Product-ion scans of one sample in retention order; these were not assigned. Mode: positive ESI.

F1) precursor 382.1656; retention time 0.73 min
84.9601;6.6 138.0229;5.4 156.0338;9.8 174.0446;5.9 184.0282;83.2 185.0316;6.7 192.0538;2.0 202.0390;100.0 203.0413;8.3 220.0489;33.6 283.0970;12.5 301.1065;3.4

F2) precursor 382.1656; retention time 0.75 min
84.9600;5.8 138.0231;5.6 156.0341;9.2 174.0454;5.1 184.0283;100.0 185.0321;7.6 192.0554;4.7 202.0396;90.5 203.0417;12.1 220.0493;39.9 255.1038;3.5 283.0964;19.5 301.1087;5.7

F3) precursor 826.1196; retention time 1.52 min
146.0590;2.5 159.0920;2.3 188.0708;37.5 189.0756;6.1 205.0978;17.1 622.0277;100.0 623.0322;15.4

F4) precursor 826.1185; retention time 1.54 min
188.0720;34.4 189.0729;6.0 205.0965;17.2 206.0983;3.2 249.0636;3.7 622.0291;100.0 623.0363;16.6

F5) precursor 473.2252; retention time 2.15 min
106.0526;5.0 116.0703;10.5 195.0769;61.1 196.0791;5.3 213.0880;6.6 223.0708;100.0 224.0752;13.9 232.1429;5.0 294.1482;11.3 295.1470;4.3

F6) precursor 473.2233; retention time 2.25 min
116.0713;12.8 161.0719;2.1 195.0775;52.7 196.0779;7.3 213.0849;3.1 223.0716;100.0 224.0763;14.4 232.1439;2.5 241.0818;2.3 294.1454;9.2 322.1415;4.8

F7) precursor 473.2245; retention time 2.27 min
116.0710;15.6 166.0501;2.0 195.0770;61.0 196.0790;5.4 213.0864;4.7 223.0712;100.0 224.0739;12.4 232.1476;2.6 241.0804;2.6 294.1456;11.6 322.1398;12.8

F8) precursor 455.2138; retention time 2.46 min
116.0707;14.2 122.0605;2.8 161.0724;2.7 167.0807;3.2 195.0768;85.9 196.0800;9.4 213.0867;3.0 223.0720;100.0 224.0741;14.6 232.1447;3.3 294.1447;9.4 295.1462;3.0 322.1408;8.3

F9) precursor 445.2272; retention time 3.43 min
86.0973;2.7 120.0803;2.4 184.0906;53.7 185.0974;30.9 186.0909;3.7 188.1074;9.6 201.1153;9.1 202.1214;13.8 216.1383;100.0 217.1422;16.6 342.1628;11.0 343.1696;2.7 401.2367;26.4 402.2394;6.9 403.2320;2.4

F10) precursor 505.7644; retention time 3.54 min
86.0952;2.4 120.0811;15.4 121.0840;2.9 130.0874;2.1 136.0766;2.4 185.1661;2.1 199.1070;2.9 255.0648;100.0 256.0683;17.2 257.0745;2.1 267.1497;4.5 373.2045;4.0

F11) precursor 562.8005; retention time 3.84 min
70.0677;4.8 86.0979;7.2 120.0802;6.0 137.0595;9.6 151.0387;21.8 157.0621;5.3 169.1335;7.9 171.0768;16.1 179.0707;8.9 181.0478;6.7 197.1301;5.5 211.1440;4.6 214.1182;7.2 215.1395;100.0 216.1394;8.4 219.0827;8.0 241.0950;7.5 259.1081;6.9 269.1268;4.7 353.1076;4.4 370.1356;4.5 487.2159;5.1

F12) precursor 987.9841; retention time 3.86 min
86.0960;13.0 173.1279;47.9 201.1240;57.0 272.1714;100.0 273.1743;13.4 314.2094;12.0 403.2116;32.7 429.2364;17.0 512.2672;9.8 530.2889;10.2 531.2730;22.1 646.2944;24.3 647.2946;9.3 713.3519;10.6 731.3499;16.0 759.3810;24.2 760.3910;11.1 844.4448;12.8 887.4251;11.6 979.4902;12.2 979.9844;9.4 987.9885;51.3

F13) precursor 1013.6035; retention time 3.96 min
344.1213;52.5 389.1811;29.5 413.2745;100.0 414.2773;35.6 457.2069;30.6 540.2444;30.7 541.2290;28.0 558.2554;86.6 559.2542;30.3 601.3347;58.5 653.3246;29.8 654.3086;39.5 671.3359;67.9 754.3807;40.5 772.3860;53.4 801.4576;55.1 802.4438;33.6 850.4311;28.7 867.4632;49.8 868.4565;36.8 885.4734;44.0 1013.6035;99.4

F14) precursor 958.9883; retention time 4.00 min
101.0719;4.5 216.0977;10.7 228.1346;8.1 229.1203;11.0 234.1214;5.9 246.1442;11.7 262.1193;9.3 295.1407;9.7 296.1443;4.4 313.1533;17.4 314.1534;4.5 333.1796;8.1 375.2044;5.2 412.2196;5.2 413.2094;6.5 430.2306;100.0 431.2328;23.4 432.2346;4.2 446.2428;5.2 543.3153;9.9 544.3166;4.3 758.3945;5.0

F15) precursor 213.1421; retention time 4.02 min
84.9606;14.2 90.9045;9.2 95.0069;14.3 100.0218;5.1 111.0381;49.9 112.0400;5.3 113.0173;31.1 121.0706;3.9 127.0336;18.6 129.0479;100.0 130.0512;6.5 131.0255;9.5 131.9313;6.2 145.0426;23.8 146.0409;6.7 148.0235;4.0 149.0517;3.9 151.0659;4.1 179.0988;10.2 195.1297;16.7 197.1149;3.5 213.1422;8.6

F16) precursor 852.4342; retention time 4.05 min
70.0662;5.6 86.1005;2.9 101.0704;3.1 147.0773;6.1 216.0983;6.2 217.1182;100.0 218.1213;13.0 234.1245;5.8 244.1304;42.2 245.1327;4.6 262.1195;9.2 263.1212;3.0 329.1835;4.6 343.1976;4.1 359.0454;4.6 375.2054;9.6 446.2355;3.5 580.2795;3.3 592.1801;2.9 601.2569;3.1 606.2876;2.8 808.0107;3.0

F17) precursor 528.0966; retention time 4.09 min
255.0667;13.7 256.0700;3.9 274.0380;26.3 277.0478;100.0 278.0507;11.0 283.0438;15.7 284.0492;3.5 293.0156;2.6 311.0229;2.9 329.0340;4.6

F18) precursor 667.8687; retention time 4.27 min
70.0652;9.5 128.0713;3.1 169.1330;8.6 172.0721;5.6 187.1085;4.0 197.1259;5.2 211.1445;5.0 214.1193;5.8 217.0816;3.0 229.1552;100.0 230.1584;12.2 241.0930;5.5 259.1010;7.4 302.0817;3.1 328.2167;4.4 370.1461;3.2 425.2784;5.6 442.1968;4.1 459.2164;3.2 487.2240;4.1 622.0240;11.8 666.3094;3.6

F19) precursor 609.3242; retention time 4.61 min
124.0749;9.8 129.1049;4.4 138.0914;4.1 180.1021;100.0 181.1034;9.7 287.1393;5.0 299.2406;5.1 301.1593;6.3 303.1706;71.2 304.1730;12.0 317.1517;9.7 484.2455;6.1 485.2507;6.4 543.1864;4.8 589.2769;5.2

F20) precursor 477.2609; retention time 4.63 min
146.0585;10.2 158.0608;15.8 184.0754;6.2 189.0357;5.2 198.0931;9.7 206.0713;14.2 219.0788;7.3 222.0967;5.7 268.1772;5.8 274.1589;5.7 282.1842;10.4 284.1998;16.2 285.1981;27.7 292.1738;9.0 297.1131;5.7 310.1800;14.8 311.1803;5.9 327.2029;8.0 328.1870;8.3 345.2159;100.0 346.2186;26.2 347.2280;7.6

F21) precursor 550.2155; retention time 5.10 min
393.2066;3.8 411.2222;41.5 412.2227;7.8 429.2340;32.5 430.2355;7.4 447.2436;84.5 448.2471;27.9 465.2549;4.4 509.1905;36.1 510.1904;8.5 511.1857;4.8 511.2108;5.9 527.1987;100.0 528.2026;32.6 529.2045;5.1 545.2053;38.1 546.2175;6.1 547.2076;3.7 547.3596;4.2 548.3306;3.8

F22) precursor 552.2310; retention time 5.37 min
149.1315;4.6 163.1481;4.6 175.1463;6.0 201.1645;8.8 349.0647;4.9 357.2772;5.3 395.2257;56.9 396.2297;18.9 413.2378;82.5 414.2399;22.9 431.2459;25.9 432.2503;8.4 449.2589;8.2 493.1927;82.5 494.1952;24.4 495.1957;9.4 511.2025;100.0 512.2078;20.9 513.2047;8.8 529.2143;50.5 530.2200;10.1 531.2180;5.5

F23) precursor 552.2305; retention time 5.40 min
163.1486;4.7 357.2802;9.2 358.2846;4.1 395.2273;58.9 396.2302;19.1 413.2368;87.3 414.2417;27.0 431.2477;33.9 432.2501;7.6 449.2561;8.3 493.1940;74.0 494.1989;20.9 495.1946;6.0 511.2040;100.0 512.2063;27.0 513.2060;7.6 529.2143;80.0 530.2162;24.4 531.2114;8.9 547.2256;17.3 548.2283;7.3 549.1480;3.6

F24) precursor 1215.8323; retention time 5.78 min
413.2697;2.3 435.2463;18.8 436.2517;4.0 819.5101;31.4 820.5138;36.2 821.5229;100.0 822.4194;2.2 822.5259;69.8 823.5353;45.8 824.5361;20.6 825.4315;2.3 825.5217;20.1 826.5262;7.0 827.5348;5.1

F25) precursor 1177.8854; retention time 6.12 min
339.2689;11.0 340.2722;2.9 357.2797;100.0 358.2828;45.5 359.2860;5.6 375.2898;30.0 376.2932;8.1 393.3001;3.5 767.5817;4.6 768.5851;2.5 785.5925;23.3 786.5958;12.7 787.5999;3.5

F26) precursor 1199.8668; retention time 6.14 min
413.2666;6.8 415.2827;100.0 416.2859;26.1 417.2890;3.9 433.2930;13.5 434.2968;3.7 807.5750;17.1 808.5779;9.3 809.5825;2.5

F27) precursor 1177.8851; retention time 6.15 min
339.2686;6.4 357.2794;100.0 358.2830;25.9 359.2867;3.6 373.2735;2.4 375.2898;15.8 376.2930;3.9 785.5927;9.2 786.5961;5.1

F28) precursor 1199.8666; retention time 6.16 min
357.2742;2.0 413.2662;48.1 414.2706;11.2 415.2834;100.0 416.2868;25.5 417.2887;4.2 433.2928;13.1 434.2995;3.5 807.5734;12.3 808.5793;6.0

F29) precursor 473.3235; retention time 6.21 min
431.2385;5.2 471.3089;17.8 473.3214;100.0

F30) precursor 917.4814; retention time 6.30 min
115.9583;3.9 917.4916;100.0

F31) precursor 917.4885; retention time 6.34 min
917.4875;100.0

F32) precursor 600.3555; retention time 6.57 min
309.1487;6.4 327.1628;8.7 559.3353;49.3 560.3344;8.8 561.3385;5.1 577.3427;100.0 578.3500;46.3 579.3488;10.0 595.3519;49.3 596.3562;15.2

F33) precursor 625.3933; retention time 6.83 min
393.9706;2.9 413.9768;2.4 415.9737;2.2 475.9980;3.5 477.9885;4.4 540.0067;12.2 558.0173;4.4 622.0294;100.0 623.0316;23.8 625.3923;21.1

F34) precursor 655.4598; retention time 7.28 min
189.0063;2.1 335.1714;7.6 336.1813;5.5 337.1827;66.2 338.1841;14.7 339.1875;3.6 353.1944;8.7 354.1947;3.0 355.1935;100.0 356.1977;23.2 357.1998;3.8 373.2002;3.3 378.2181;2.1 637.4622;2.4 655.4535;5.1

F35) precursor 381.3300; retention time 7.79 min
84.9613;2.3 111.0386;17.5 113.0198;5.1 127.0336;8.3 129.0477;39.0 130.0460;4.1 131.0268;5.3 145.0422;15.9 347.2853;3.3 363.3182;15.1 365.3036;8.9 367.3022;2.5 381.3296;100.0

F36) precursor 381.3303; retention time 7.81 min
111.0369;22.6 112.0409;3.1 113.0134;4.3 127.0331;12.9 128.0321;2.7 129.0469;33.5 130.0502;6.4 131.0261;5.7 145.0432;16.5 347.2898;2.9 363.3222;15.7 364.3191;5.5 365.2982;7.8 381.3303;100.0

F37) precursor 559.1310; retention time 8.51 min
73.0466;2.4 209.0286;1.6 211.0296;1.2 223.0634;6.1 224.0686;2.3 225.0602;4.5 226.0397;1.5 281.0526;2.2 283.0500;2.0 285.0101;1.8 287.0075;4.9 299.0660;1.4 301.0632;1.6 355.0675;3.4 356.0704;4.0 357.0732;5.9 358.0785;1.5 498.2779;1.3 559.1317;100.0

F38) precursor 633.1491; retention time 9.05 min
223.0650;6.5 224.0667;2.2 225.0564;3.1 227.0378;2.9 266.9994;2.1 283.2633;1.9 285.0094;2.5 287.0059;2.2 298.0842;2.0 299.0712;4.1 300.0687;1.6 301.0600;3.1 309.2771;2.0 355.0719;6.6 356.0692;5.7 357.0665;10.4 358.0721;2.8 359.0396;2.1 371.0963;1.8 373.1020;2.1 631.5677;1.6 633.1512;100.0

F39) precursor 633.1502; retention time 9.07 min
223.0629;6.3 224.0667;4.0 225.0558;3.1 266.9997;2.6 268.9974;2.7 283.0489;2.8 283.2633;3.0 287.0078;4.2 299.0634;4.8 300.0655;2.7 301.0593;5.3 311.2915;2.6 355.0719;4.8 356.0701;6.8 357.0685;13.7 358.0682;3.1 359.0284;2.1 371.0998;2.4 373.0974;2.5 374.1010;2.2 431.0858;2.1 633.1492;100.0

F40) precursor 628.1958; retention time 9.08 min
73.0476;13.5 207.0324;8.4 223.0630;53.0 224.0638;11.0 225.0444;25.0 267.0001;20.9 281.0487;18.0 283.0407;5.7 285.0102;41.4 286.0142;9.6 297.0827;11.5 299.0633;41.7 300.0655;8.3 301.0590;6.5 355.0686;100.0 356.0703;36.6 357.0666;19.1 359.0275;20.2 360.0292;11.2 361.0276;7.1 371.1007;27.8 429.0857;12.6

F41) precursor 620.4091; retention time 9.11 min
125.9903;3.7 168.0045;4.2 269.9347;3.8 289.9452;5.5 331.9533;9.1 333.9533;3.9 349.9647;3.8 351.9630;5.8 353.9612;4.1 393.9703;23.3 395.9677;6.0 411.9776;4.3 413.9772;13.3 415.9723;11.1 455.9892;20.0 457.9803;6.7 475.9974;18.5 477.9908;42.3 540.0059;100.0 541.0075;16.0 558.0171;27.8 620.4050;5.5

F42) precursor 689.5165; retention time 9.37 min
80.9465;7.1 184.8905;5.5 284.8221;5.5 689.5180;100.0

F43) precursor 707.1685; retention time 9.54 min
223.0620;3.1 224.0618;1.5 225.0390;1.5 225.0606;1.9 281.0544;2.2 283.0512;1.8 285.0086;1.9 287.0104;1.5 299.0621;3.2 300.0641;2.4 301.0601;1.5 355.0695;5.5 356.0685;4.6 357.0700;4.7 359.0226;1.7 360.0308;1.5 361.0255;3.4 362.0283;1.5 371.0962;1.8 373.0999;2.4 431.0840;2.0 707.1683;100.0

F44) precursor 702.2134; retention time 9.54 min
73.0492;10.3 149.0455;9.8 167.0560;9.1 223.0642;45.6 225.0452;12.4 266.9977;11.0 281.0515;24.0 285.0090;19.9 297.0835;13.1 299.0620;42.4 300.0672;9.4 341.0167;21.5 355.0701;100.0 356.0697;27.5 357.0675;20.6 359.0280;35.9 360.0276;10.7 361.0260;9.6 371.1007;27.1 372.0978;8.4 429.0897;26.4 430.0890;8.0

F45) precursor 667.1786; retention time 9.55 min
147.0647;13.2 149.0442;20.6 150.0468;12.6 207.0304;7.8 221.0845;20.1 225.0431;13.6 239.0959;27.6 267.0019;9.5 281.0546;10.7 299.0628;21.5 309.2784;17.2 311.2950;100.0 312.2984;24.5 341.0191;77.3 342.0154;21.0 343.0132;9.4 355.0694;35.7 356.0778;13.2 359.0271;86.0 360.0253;24.2 361.0258;17.3 429.0869;17.1

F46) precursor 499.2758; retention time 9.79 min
137.0090;5.6 284.8096;4.8 381.3003;6.0 441.2255;5.0 497.2768;5.2 497.3825;20.8 499.2760;100.0

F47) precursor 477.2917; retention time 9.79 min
121.0125;3.4 137.0080;3.3 147.1168;9.3 166.1191;3.6 177.0145;4.0 184.8899;4.3 251.0468;6.1 253.0430;100.0 254.0460;18.0 271.0549;7.4 309.1073;57.4 310.1104;14.1 327.1206;7.0 365.1668;38.0 366.1733;6.8 367.1732;3.5 461.2613;7.8 475.2875;5.8

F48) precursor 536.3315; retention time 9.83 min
184.8900;5.4 223.0633;5.2 253.0439;20.3 256.2674;3.9 281.2942;22.0 282.2796;100.0 283.2829;10.7 299.3054;19.1 309.1054;24.0 327.1161;4.6 354.8162;3.7 355.0728;3.6 363.7875;5.3 365.1658;26.7 366.1721;7.9 381.7971;9.7 421.2312;5.0 426.7984;7.8 453.7868;7.6 489.8035;5.4 499.2840;10.2 500.2687;4.0

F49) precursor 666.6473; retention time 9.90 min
283.2621;6.6 284.8127;8.6 309.2769;16.5 311.2947;100.0 312.2975;12.3 496.2645;6.7 664.6344;5.3 666.6387;26.9

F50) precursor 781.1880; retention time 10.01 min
223.0664;6.8 224.0646;4.0 225.0549;3.4 281.0511;4.0 285.0112;3.5 287.0090;2.8 299.0630;8.1 300.0619;5.1 301.0591;4.9 355.0705;14.3 356.0722;12.6 357.0693;14.7 358.0686;2.9 359.0294;7.2 359.0679;2.7 361.0270;4.7 371.1002;4.9 372.1025;3.6 373.0998;4.7 429.0907;3.7 431.0886;5.7 781.1876;100.0

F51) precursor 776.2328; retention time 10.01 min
167.0563;7.7 223.0640;31.1 225.0437;8.6 266.9995;11.4 281.0515;14.9 285.0112;20.4 297.0826;11.9 299.0620;33.3 300.0639;11.1 341.0175;14.6 355.0710;100.0 356.0715;32.6 357.0679;19.0 359.0294;24.8 360.0322;12.2 361.0241;7.8 371.1011;31.1 372.1013;12.4 373.0902;8.6 429.0886;18.3 430.0894;9.1 431.0858;7.8

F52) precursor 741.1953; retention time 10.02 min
147.0650;26.6 149.0446;35.6 167.0548;27.0 221.0853;16.1 225.0440;12.6 226.0415;10.9 239.0948;19.5 240.0937;11.6 281.0516;61.1 282.0528;17.7 283.0497;11.1 299.0630;100.0 300.0641;34.6 341.0176;20.3 344.9792;16.8 355.0676;15.1 356.0759;14.9 359.0270;55.8 360.0331;27.7 361.0282;12.9 415.0395;31.2 429.0848;16.2

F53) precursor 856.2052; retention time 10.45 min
223.0631;7.2 225.0656;6.2 285.0087;5.8 287.0029;6.8 299.0659;12.7 301.0610;6.9 341.0204;8.0 355.0688;31.6 356.0700;32.2 357.0692;37.0 358.0693;24.6 359.0241;9.3 360.0290;7.8 361.0275;10.8 371.1041;14.8 372.1005;12.9 373.0964;13.5 431.0863;11.9 432.0852;6.7 445.1227;5.4 446.1157;5.8 856.2081;100.0

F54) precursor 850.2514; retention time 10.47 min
223.0638;23.1 225.0479;5.8 266.9989;8.2 281.0515;16.2 285.0103;14.7 297.0825;8.8 299.0635;29.3 300.0645;8.3 341.0173;12.5 355.0703;100.0 356.0707;34.8 357.0675;16.9 359.0284;28.6 360.0280;7.6 361.0267;6.5 371.1024;33.7 372.1009;13.9 373.0958;7.3 429.0887;26.9 430.0897;10.3 445.1195;10.5 446.1201;5.5

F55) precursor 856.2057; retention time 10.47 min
223.0644;11.6 225.0438;6.2 281.0563;7.0 285.0098;7.2 299.0645;11.5 301.0595;9.4 341.0129;9.4 342.0237;8.9 355.0715;35.0 356.0714;27.4 357.0719;32.3 358.0684;17.6 359.0304;9.1 359.0659;7.3 360.0306;8.6 361.0281;14.6 371.1037;12.8 372.1086;10.1 373.0974;12.6 374.0985;10.3 431.0904;11.0 856.2055;100.0

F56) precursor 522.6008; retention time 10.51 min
190.9026;7.8 519.3636;6.3 522.5987;100.0

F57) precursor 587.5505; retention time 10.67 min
254.9793;4.7 421.2304;5.0 558.0191;14.7 559.0190;4.4 585.4655;6.6 587.5532;100.0

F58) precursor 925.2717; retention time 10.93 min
223.0631;15.9 266.9983;7.4 281.0538;12.9 285.0089;8.5 297.0848;6.1 299.0635;26.1 300.0609;7.6 341.0188;11.7 355.0699;100.0 356.0709;29.0 357.0692;22.1 359.0299;30.2 360.0304;7.0 371.1012;40.7 372.0992;15.9 373.0999;6.9 429.0877;30.3 430.0888;13.1 431.0842;13.1 445.1227;11.1 446.1207;6.6 922.0079;19.8

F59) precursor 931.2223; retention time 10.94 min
221.0830;6.3 299.0607;13.8 342.0173;9.6 343.0149;9.0 355.0689;25.1 356.0710;35.6 357.0681;35.4 358.0677;18.5 359.0260;10.3 359.0669;9.0 360.0240;5.3 361.0281;21.1 372.1030;10.4 373.0971;17.6 374.1000;9.6 417.0372;7.2 429.0865;5.3 430.0881;7.3 431.0899;10.1 432.0862;5.4 929.2247;100.0 931.2257;69.7

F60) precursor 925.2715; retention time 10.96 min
149.0454;12.5 223.0663;13.6 281.0516;10.5 285.0096;14.8 297.0811;9.9 299.0629;28.6 341.0191;12.7 355.0712;100.0 356.0704;24.3 357.0720;15.8 358.0749;8.9 359.0290;28.0 360.0262;8.8 371.1002;34.7 372.1036;16.9 373.0978;13.7 429.0909;46.8 430.1013;6.7 431.0851;7.8 445.1198;14.3 922.0082;54.8 923.0150;14.2

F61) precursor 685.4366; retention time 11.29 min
683.5121;2.4 685.4368;100.0

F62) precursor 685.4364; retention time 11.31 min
683.5419;0.6 685.4367;100.0

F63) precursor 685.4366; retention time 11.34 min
685.4370;100.0

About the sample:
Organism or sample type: Acinonyx jubatus
Acquired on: maXis
Run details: method: C18 UHPLC, maXis Q-TOF, positive mode; extract: 50% methanol; material: feces; treatment: beef-only diet
Dataset: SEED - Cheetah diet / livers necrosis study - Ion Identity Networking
